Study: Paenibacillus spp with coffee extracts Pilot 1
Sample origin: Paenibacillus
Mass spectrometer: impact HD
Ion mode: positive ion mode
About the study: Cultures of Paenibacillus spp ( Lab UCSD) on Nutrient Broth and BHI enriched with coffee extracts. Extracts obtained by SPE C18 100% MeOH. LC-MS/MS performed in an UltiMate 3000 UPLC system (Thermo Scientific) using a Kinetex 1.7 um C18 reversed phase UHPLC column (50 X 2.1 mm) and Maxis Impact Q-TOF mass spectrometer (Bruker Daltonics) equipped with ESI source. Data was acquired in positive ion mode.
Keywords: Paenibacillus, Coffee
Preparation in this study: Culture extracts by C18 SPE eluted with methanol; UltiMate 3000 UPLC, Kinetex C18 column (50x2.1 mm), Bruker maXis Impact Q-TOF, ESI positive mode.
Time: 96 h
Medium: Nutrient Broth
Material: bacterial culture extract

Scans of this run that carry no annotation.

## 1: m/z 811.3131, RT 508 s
#mz | INTENSITY [%]
811.312 | 100
808.230 | 3
808.072 | 3
807.810 | 3
786.537 | 3
776.725 | 3
768.288 | 5
768.040 | 7
767.777 | 9
767.539 | 2
758.538 | 2
729.005 | 4
728.497 | 3
685.427 | 6
590.060 | 3
555.378 | 3
554.371 | 5
532.020 | 2
525.853 | 4
512.671 | 3
496.837 | 3
493.652 | 4
493.327 | 5
474.304 | 2
455.299 | 3
438.287 | 2
416.275 | 3
415.941 | 2
409.259 | 5
377.238 | 3
351.215 | 3
342.207 | 2
273.173 | 2
268.983 | 4
151.094 | 5
117.057 | 3

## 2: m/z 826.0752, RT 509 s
#mz | INTENSITY [%]
826.076 | 100
823.548 | 4
822.823 | 3
816.566 | 3
812.327 | 3
812.060 | 6
811.815 | 14
811.565 | 21
811.312 | 19
811.061 | 13
782.787 | 2
782.299 | 3
779.288 | 3
757.528 | 4
728.497 | 4
699.470 | 3
687.442 | 5
686.440 | 15
685.438 | 14
590.399 | 2
554.369 | 3
551.702 | 3
513.007 | 4
496.328 | 4
493.318 | 6
487.319 | 2
474.310 | 3
473.980 | 2
467.298 | 3
438.282 | 2
435.276 | 3
415.934 | 3
165.086 | 3
162.969 | 2
160.992 | 3
158.125 | 3

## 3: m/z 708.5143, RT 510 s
#mz | INTENSITY [%]
705.394 | 2
665.471 | 6
664.458 | 28
663.453 | 45
609.393 | 6
608.394 | 38
607.392 | 72
559.518 | 4
553.331 | 7
552.332 | 46
551.328 | 86
498.267 | 3
497.269 | 6
496.265 | 34
495.263 | 100
440.201 | 5
439.197 | 17
235.970 | 3
209.919 | 3
186.972 | 6
184.862 | 4

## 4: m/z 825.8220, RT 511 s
#mz | INTENSITY [%]
825.821 | 100
823.062 | 2
822.801 | 2
822.566 | 4
812.070 | 4
811.811 | 15
811.559 | 15
811.305 | 11
811.062 | 12
793.548 | 2
783.060 | 3
782.789 | 3
768.035 | 2
767.787 | 3
767.528 | 3
757.518 | 5
729.006 | 2
686.442 | 15
685.435 | 6
679.465 | 2
641.442 | 3
612.412 | 3
583.395 | 3
554.875 | 3
554.359 | 2
513.016 | 2
512.676 | 4
496.326 | 3
473.977 | 2
454.960 | 2
415.925 | 3
409.252 | 3
380.231 | 3
351.216 | 2
268.979 | 2
165.087 | 5

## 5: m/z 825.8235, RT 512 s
#mz | INTENSITY [%]
825.823 | 100
823.937 | 2
823.358 | 3
823.082 | 3
822.565 | 3
822.326 | 3
812.066 | 3
811.817 | 12
811.560 | 15
811.311 | 18
811.064 | 8
782.779 | 3
782.539 | 4
782.297 | 4
779.043 | 2
778.783 | 2
758.020 | 4
729.002 | 3
687.442 | 2
686.439 | 8
685.431 | 4
670.459 | 4
641.436 | 3
612.903 | 3
554.370 | 4
513.008 | 2
512.672 | 2
496.320 | 3
493.660 | 3
493.318 | 3
473.971 | 2
467.294 | 3
438.283 | 5
435.278 | 4
415.935 | 2
186.098 | 4

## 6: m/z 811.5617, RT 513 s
#mz | INTENSITY [%]
811.560 | 100
808.518 | 2
795.549 | 2
781.537 | 3
768.531 | 2
768.280 | 4
768.023 | 5
767.779 | 5
767.525 | 4
729.000 | 2
728.488 | 4
699.475 | 2
642.446 | 3
641.434 | 4
612.407 | 4
583.383 | 4
571.049 | 2
554.871 | 2
532.356 | 3
532.015 | 2
525.852 | 2
512.668 | 3
494.328 | 2
493.658 | 4
493.324 | 7
473.970 | 2
467.304 | 3
455.290 | 2
438.280 | 3
435.281 | 3
409.259 | 2
268.978 | 4
244.145 | 2
186.100 | 2
176.040 | 2
99.042 | 2

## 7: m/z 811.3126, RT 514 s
#mz | INTENSITY [%]
811.313 | 100
808.164 | 2
781.758 | 4
779.514 | 2
768.539 | 3
768.274 | 9
768.031 | 7
767.783 | 8
767.526 | 7
758.013 | 2
757.524 | 2
737.510 | 3
728.492 | 3
699.471 | 5
685.432 | 3
670.461 | 3
661.790 | 2
583.389 | 4
559.504 | 3
554.368 | 5
551.706 | 2
551.367 | 3
532.023 | 5
513.008 | 2
512.670 | 5
496.330 | 4
493.990 | 2
493.661 | 3
473.976 | 2
438.782 | 3
435.282 | 2
409.263 | 4
396.917 | 4
247.809 | 4
186.972 | 3
186.097 | 2

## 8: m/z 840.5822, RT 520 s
#mz | INTENSITY [%]
840.584 | 100
838.081 | 5
837.826 | 12
837.584 | 30
837.530 | 6
837.451 | 6
837.333 | 46
837.181 | 6
837.082 | 58
836.835 | 49
836.571 | 14
826.817 | 8
826.577 | 15
826.326 | 36
826.073 | 43
825.816 | 42
825.566 | 30
811.819 | 6
811.551 | 6
811.308 | 5
687.447 | 21
686.442 | 11
670.468 | 6
582.388 | 5
570.713 | 5
554.866 | 7
532.688 | 6
532.018 | 5
513.015 | 8
496.335 | 5
493.321 | 5
473.974 | 7
351.216 | 5
176.988 | 8
176.039 | 7
104.956 | 6

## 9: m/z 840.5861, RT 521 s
#mz | INTENSITY [%]
840.583 | 100
837.835 | 11
837.581 | 29
837.327 | 45
837.084 | 58
836.832 | 57
836.577 | 10
826.825 | 6
826.577 | 11
826.327 | 34
826.076 | 38
825.823 | 33
825.763 | 4
825.574 | 23
812.059 | 6
811.558 | 6
811.319 | 8
699.479 | 6
687.443 | 15
686.440 | 8
671.462 | 5
648.779 | 4
641.432 | 4
612.421 | 8
583.396 | 6
554.366 | 5
551.373 | 5
493.667 | 5
473.968 | 4
415.933 | 5
409.756 | 5
409.259 | 5
302.193 | 4
196.969 | 6
176.039 | 5
175.008 | 8

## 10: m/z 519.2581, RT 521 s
#mz | INTENSITY [%]
519.259 | 100
517.469 | 6
517.364 | 3
517.309 | 2
447.408 | 2
446.391 | 4
445.378 | 3
444.374 | 7
437.182 | 2
378.334 | 2
351.133 | 2
186.974 | 4
176.037 | 2
123.083 | 11
104.956 | 6

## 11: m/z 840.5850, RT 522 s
#mz | INTENSITY [%]
840.582 | 100
838.338 | 7
838.082 | 7
837.833 | 13
837.584 | 32
837.333 | 51
837.083 | 55
836.830 | 61
836.582 | 22
827.064 | 4
826.578 | 14
826.323 | 23
826.081 | 20
825.819 | 43
825.570 | 15
811.308 | 9
797.050 | 6
757.530 | 6
729.001 | 4
728.489 | 5
700.497 | 4
687.437 | 10
686.443 | 8
685.436 | 4
603.410 | 4
583.893 | 4
532.358 | 5
532.041 | 4
525.343 | 4
513.011 | 6
473.975 | 6
380.239 | 6
254.965 | 5
186.969 | 4
175.009 | 6
172.955 | 4

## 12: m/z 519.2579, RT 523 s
#mz | INTENSITY [%]
519.257 | 100
517.471 | 7
517.367 | 4
447.388 | 3
446.394 | 6
444.375 | 7
437.190 | 2
378.330 | 4
323.138 | 2
209.914 | 2
186.971 | 5
176.989 | 2
176.039 | 2
123.082 | 3
104.956 | 7

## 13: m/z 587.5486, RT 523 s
#mz | INTENSITY [%]
587.548 | 100
585.527 | 17
585.444 | 2
584.516 | 3
520.271 | 6
519.257 | 22
514.467 | 5
176.040 | 4
172.954 | 3
166.980 | 4
132.957 | 4
123.083 | 4
104.956 | 7
64.935 | 4

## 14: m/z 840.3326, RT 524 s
#mz | INTENSITY [%]
840.328 | 100
838.173 | 4
837.832 | 18
837.590 | 32
837.332 | 43
837.076 | 73
836.827 | 74
836.580 | 31
836.378 | 5
826.578 | 11
826.319 | 28
826.069 | 49
825.824 | 39
825.575 | 15
811.301 | 7
768.276 | 4
699.484 | 7
687.447 | 12
686.442 | 18
685.440 | 4
641.437 | 6
612.411 | 4
604.077 | 4
583.390 | 5
555.372 | 4
554.878 | 5
554.370 | 5
532.353 | 4
532.009 | 4
512.996 | 5
474.303 | 8
473.977 | 8
415.931 | 5
389.234 | 4
268.984 | 5
175.009 | 4

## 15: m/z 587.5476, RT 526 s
#mz | INTENSITY [%]
587.547 | 100
585.531 | 27
566.902 | 2
520.261 | 9
519.258 | 14
323.148 | 2
186.970 | 3
184.872 | 3
176.985 | 3
176.038 | 7
175.010 | 3
172.953 | 4
104.957 | 7

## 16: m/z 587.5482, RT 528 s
#mz | INTENSITY [%]
587.546 | 100
585.529 | 23
585.447 | 2
579.915 | 3
565.912 | 7
521.252 | 2
520.262 | 5
519.257 | 18
514.461 | 3
254.962 | 3
186.970 | 5
176.040 | 6
104.955 | 7

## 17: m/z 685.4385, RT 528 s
#mz | INTENSITY [%]
685.438 | 100
519.260 | 1

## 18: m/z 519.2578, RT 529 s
#mz | INTENSITY [%]
519.257 | 100
517.479 | 4
517.362 | 2
446.389 | 5
445.381 | 3
444.377 | 12
378.331 | 3
196.971 | 2
176.988 | 3
176.039 | 2
123.085 | 7
104.956 | 5

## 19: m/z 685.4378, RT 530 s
#mz | INTENSITY [%]
685.437 | 100

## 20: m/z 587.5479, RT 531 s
#mz | INTENSITY [%]
587.548 | 100
585.531 | 13
520.269 | 6
519.258 | 16
514.457 | 3
331.915 | 3
186.972 | 3
176.036 | 2
104.956 | 7
90.938 | 3

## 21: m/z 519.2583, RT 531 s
#mz | INTENSITY [%]
519.257 | 100
517.469 | 10
517.362 | 2
446.393 | 5
445.380 | 2
444.378 | 7
437.186 | 2
378.330 | 2
176.040 | 2
172.955 | 3
124.088 | 2
123.084 | 7
123.010 | 2
104.955 | 5
64.935 | 2

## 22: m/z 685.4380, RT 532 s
#mz | INTENSITY [%]
685.437 | 100

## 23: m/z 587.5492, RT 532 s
#mz | INTENSITY [%]
587.548 | 100
585.532 | 15
520.259 | 9
519.256 | 9
514.457 | 4
355.916 | 3
323.143 | 3
177.049 | 3
176.040 | 3
175.009 | 2
123.084 | 4
120.951 | 2
104.959 | 2
64.934 | 3

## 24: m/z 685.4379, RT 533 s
#mz | INTENSITY [%]
685.438 | 100
519.259 | 1

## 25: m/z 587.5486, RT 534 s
#mz | INTENSITY [%]
587.547 | 100
585.528 | 17
561.911 | 3
525.909 | 2
520.269 | 3
519.258 | 16
514.470 | 2
318.909 | 2
310.298 | 3
196.970 | 2
186.969 | 2
181.058 | 2
176.039 | 3
175.009 | 5
123.010 | 2
104.955 | 3

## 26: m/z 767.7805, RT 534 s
#mz | INTENSITY [%]
767.780 | 14
765.416 | 7
763.992 | 2
753.531 | 3
750.509 | 2
737.504 | 2
729.001 | 2
728.483 | 3
699.478 | 2
688.447 | 4
687.438 | 10
686.441 | 44
685.437 | 100
583.383 | 3
493.329 | 2
467.806 | 5
467.312 | 3
455.296 | 2
438.280 | 4
409.250 | 2
377.235 | 5
268.978 | 2
248.146 | 3
247.818 | 3
228.959 | 3
177.090 | 3
104.958 | 4
102.092 | 13

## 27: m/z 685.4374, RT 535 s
#mz | INTENSITY [%]
685.437 | 100
519.260 | 1

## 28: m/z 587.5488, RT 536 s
#mz | INTENSITY [%]
587.549 | 100
585.531 | 19
585.455 | 3
584.522 | 3
565.908 | 3
544.920 | 3
525.894 | 3
521.264 | 4
520.258 | 8
519.258 | 20
514.462 | 3
333.152 | 2
318.907 | 4
310.294 | 3
186.971 | 8
176.041 | 5
172.952 | 3
123.084 | 3
104.956 | 5

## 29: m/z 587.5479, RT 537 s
#mz | INTENSITY [%]
587.546 | 100
585.533 | 21
584.531 | 3
579.915 | 3
520.260 | 11
519.257 | 32
516.480 | 3
514.453 | 5
331.916 | 3
254.961 | 3
191.005 | 3
186.972 | 3
176.040 | 7
172.955 | 3
123.082 | 3
104.955 | 8

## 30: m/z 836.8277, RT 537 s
#mz | INTENSITY [%]
836.830 | 63
834.958 | 6
833.330 | 6
833.076 | 7
826.327 | 6
826.064 | 10
825.815 | 23
825.564 | 17
811.814 | 5
797.047 | 10
781.770 | 6
758.030 | 9
687.449 | 13
686.441 | 45
685.436 | 100
670.460 | 7
612.411 | 9
571.041 | 6
551.373 | 5
532.687 | 5
525.850 | 5
513.339 | 6
513.010 | 9
512.669 | 9
496.324 | 10
493.320 | 15
467.305 | 7
454.958 | 11
435.280 | 11
396.915 | 6
268.985 | 6
186.973 | 6
175.108 | 6
173.051 | 11
172.950 | 6
104.958 | 5

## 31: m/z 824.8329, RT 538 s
#mz | INTENSITY [%]
822.563 | 44
822.309 | 26
812.067 | 41
811.820 | 83
811.560 | 95
811.308 | 100
811.065 | 43
786.545 | 24
783.042 | 27
782.290 | 40
768.035 | 34
758.533 | 27
728.495 | 54
699.979 | 28
686.440 | 42
685.433 | 100
648.440 | 26
612.413 | 33
583.390 | 32
571.048 | 29
554.372 | 53
532.351 | 41
532.015 | 35
512.669 | 31
496.326 | 31
493.323 | 33
474.309 | 38
467.806 | 28
467.306 | 47
454.965 | 31
438.283 | 32
435.280 | 41
415.932 | 34
342.203 | 27
175.107 | 29
159.130 | 24

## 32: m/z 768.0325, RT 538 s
#mz | INTENSITY [%]
768.031 | 34
765.427 | 3
758.517 | 2
737.517 | 4
706.505 | 2
687.446 | 15
686.444 | 49
685.441 | 100
670.452 | 4
615.572 | 3
610.084 | 2
591.487 | 3
554.867 | 2
531.346 | 2
520.269 | 3
519.263 | 3
513.344 | 2
513.006 | 2
512.659 | 3
474.314 | 4
403.968 | 2
396.914 | 2
380.238 | 4
268.978 | 3
186.972 | 6
176.041 | 3
104.956 | 6
102.093 | 11

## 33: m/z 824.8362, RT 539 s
#mz | INTENSITY [%]
822.567 | 28
812.068 | 24
811.811 | 39
811.563 | 79
811.317 | 100
811.064 | 44
788.533 | 25
786.547 | 36
782.536 | 25
782.288 | 41
782.036 | 39
758.019 | 43
699.984 | 27
699.486 | 31
686.434 | 41
685.440 | 88
670.455 | 24
641.938 | 24
612.912 | 26
571.045 | 28
551.705 | 35
551.365 | 33
532.352 | 32
513.011 | 29
512.672 | 29
493.995 | 27
493.662 | 29
467.311 | 33
454.965 | 30
438.790 | 26
409.259 | 50
380.241 | 36
377.233 | 25
268.980 | 27
175.110 | 35
158.129 | 31

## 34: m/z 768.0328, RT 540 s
#mz | INTENSITY [%]
768.030 | 28
765.420 | 4
754.310 | 2
728.501 | 3
687.448 | 8
687.035 | 2
686.440 | 43
685.439 | 100
641.434 | 3
616.595 | 3
615.583 | 6
609.413 | 2
590.729 | 2
557.927 | 2
519.262 | 7
513.006 | 3
496.323 | 3
467.300 | 2
409.257 | 3
186.971 | 4
176.986 | 2
172.950 | 2
104.956 | 6
102.092 | 11

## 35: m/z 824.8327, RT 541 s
#mz | INTENSITY [%]
822.559 | 31
814.557 | 21
812.063 | 34
811.811 | 48
811.565 | 66
811.310 | 100
811.065 | 59
804.554 | 38
788.536 | 25
787.756 | 19
782.791 | 31
782.543 | 51
782.290 | 28
782.038 | 36
758.026 | 30
699.984 | 19
699.477 | 19
687.442 | 26
686.441 | 43
685.436 | 70
670.462 | 28
554.365 | 28
551.707 | 20
532.352 | 28
513.015 | 24
512.672 | 30
496.323 | 47
493.993 | 20
493.652 | 41
473.977 | 45
454.962 | 27
435.283 | 35
158.125 | 20

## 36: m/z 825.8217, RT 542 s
#mz | INTENSITY [%]
825.820 | 100
823.354 | 3
822.567 | 3
822.314 | 2
812.324 | 2
812.062 | 5
811.812 | 7
811.566 | 10
811.310 | 9
811.061 | 7
783.049 | 2
782.787 | 2
782.539 | 3
782.288 | 3
782.048 | 2
768.536 | 2
768.278 | 2
700.476 | 2
699.974 | 2
699.478 | 3
686.443 | 4
583.392 | 2
554.364 | 2
551.700 | 2
532.019 | 2
525.344 | 3
512.669 | 3
496.321 | 2
493.659 | 3
493.320 | 2
473.975 | 4
467.307 | 2
454.960 | 2
435.276 | 4
416.261 | 2
104.956 | 2

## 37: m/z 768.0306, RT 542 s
#mz | INTENSITY [%]
768.027 | 16
765.485 | 2
765.434 | 3
706.484 | 2
688.441 | 3
687.442 | 13
686.442 | 29
685.435 | 100
616.579 | 2
615.575 | 2
590.057 | 2
583.389 | 4
519.254 | 3
454.961 | 2
268.978 | 6
254.964 | 4
186.975 | 2
157.074 | 2
102.091 | 6

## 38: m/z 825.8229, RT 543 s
#mz | INTENSITY [%]
825.823 | 100
823.559 | 2
822.809 | 2
822.567 | 5
812.510 | 2
812.062 | 6
811.814 | 8
811.563 | 15
811.312 | 12
811.065 | 6
783.289 | 2
782.778 | 2
782.540 | 5
782.284 | 4
782.026 | 2
768.036 | 2
767.779 | 2
757.525 | 2
728.497 | 2
687.457 | 2
686.432 | 3
671.467 | 2
670.460 | 2
641.937 | 2
532.360 | 2
525.348 | 2
513.004 | 2
496.325 | 3
493.657 | 4
493.324 | 2
474.315 | 2
473.979 | 2
467.306 | 4
435.281 | 3
409.259 | 2
371.230 | 2

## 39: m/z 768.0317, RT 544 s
#mz | INTENSITY [%]
768.030 | 20
765.427 | 3
699.974 | 3
687.440 | 8
686.441 | 36
685.438 | 100
683.267 | 2
629.103 | 2
615.575 | 3
554.874 | 3
554.364 | 2
525.362 | 3
519.255 | 4
496.837 | 2
493.322 | 2
435.946 | 2
416.258 | 2
409.266 | 2
268.983 | 5
254.964 | 3
186.971 | 3
172.953 | 2
104.956 | 5
102.092 | 7

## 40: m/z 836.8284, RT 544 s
#mz | INTENSITY [%]
836.829 | 53
833.359 | 6
833.077 | 6
832.824 | 5
826.566 | 4
826.075 | 14
825.817 | 25
825.566 | 9
811.812 | 4
811.303 | 4
797.054 | 4
796.798 | 5
782.543 | 5
767.773 | 5
767.518 | 4
699.495 | 5
687.443 | 12
686.441 | 49
685.437 | 100
583.393 | 6
552.368 | 4
551.700 | 4
551.369 | 4
525.342 | 4
519.250 | 5
493.326 | 6
467.300 | 7
435.282 | 7
416.263 | 6
268.977 | 5
254.966 | 6
228.964 | 6
173.052 | 7
99.044 | 4
